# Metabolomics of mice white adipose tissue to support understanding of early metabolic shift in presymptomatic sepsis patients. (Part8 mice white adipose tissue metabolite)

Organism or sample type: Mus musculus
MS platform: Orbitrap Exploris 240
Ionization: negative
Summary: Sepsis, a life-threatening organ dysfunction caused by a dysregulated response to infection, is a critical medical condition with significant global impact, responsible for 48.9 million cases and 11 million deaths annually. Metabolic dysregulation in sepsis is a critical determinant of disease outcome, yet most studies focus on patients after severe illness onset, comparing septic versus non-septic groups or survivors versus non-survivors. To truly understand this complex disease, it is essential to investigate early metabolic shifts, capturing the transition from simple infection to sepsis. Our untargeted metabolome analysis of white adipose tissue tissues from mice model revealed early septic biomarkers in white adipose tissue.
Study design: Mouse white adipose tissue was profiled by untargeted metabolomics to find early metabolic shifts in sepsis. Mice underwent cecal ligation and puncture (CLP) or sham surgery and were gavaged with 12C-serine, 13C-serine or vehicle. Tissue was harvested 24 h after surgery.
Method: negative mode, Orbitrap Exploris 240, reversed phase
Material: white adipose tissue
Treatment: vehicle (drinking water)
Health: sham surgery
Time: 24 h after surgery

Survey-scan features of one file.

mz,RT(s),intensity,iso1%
125.873,155,1.6e6,-
127.870,155,9.7e5,-
207.837,155,5.9e5,-
205.840,155,5.7e5,-
163.847,155,2.3e5,-
127.870,159,9.5e5,-
102.949,169,2.8e5,-
102.949,175,3.0e5,-
123.902,175,1.7e5,-
123.902,184,1.6e5,-
68.996,187,3.2e5,-
145.931,192,1.6e6,-
223.902,192,1.4e5,-
125.873,193,1.4e6,-
102.949,196,3.0e5,-
127.870,197,9.4e5,-
129.936,197,2.2e5,-
100.934,197,1.9e5,-
129.867,197,1.6e5,-
102.949,202,2.8e5,-
100.934,204,1.9e5,-
102.949,207,2.8e5,-
68.996,209,3.0e5,-
125.873,212,1.5e6,-
225.897,221,2.2e6,4
197.902,221,5.7e5,-
116.928,221,2.4e5,-
153.913,221,1.6e5,-
135.902,222,1.7e6,-
207.931,222,7.7e5,-
137.899,222,5.4e5,3
163.941,222,2.3e5,-
145.931,223,1.9e6,-
167.021,225,3.2e5,4
102.949,227,3.4e5,-
123.902,229,1.6e5,-
179.936,232,1.6e5,-
125.873,233,1.4e6,-
227.894,235,7.1e5,-
127.870,236,8.9e5,-
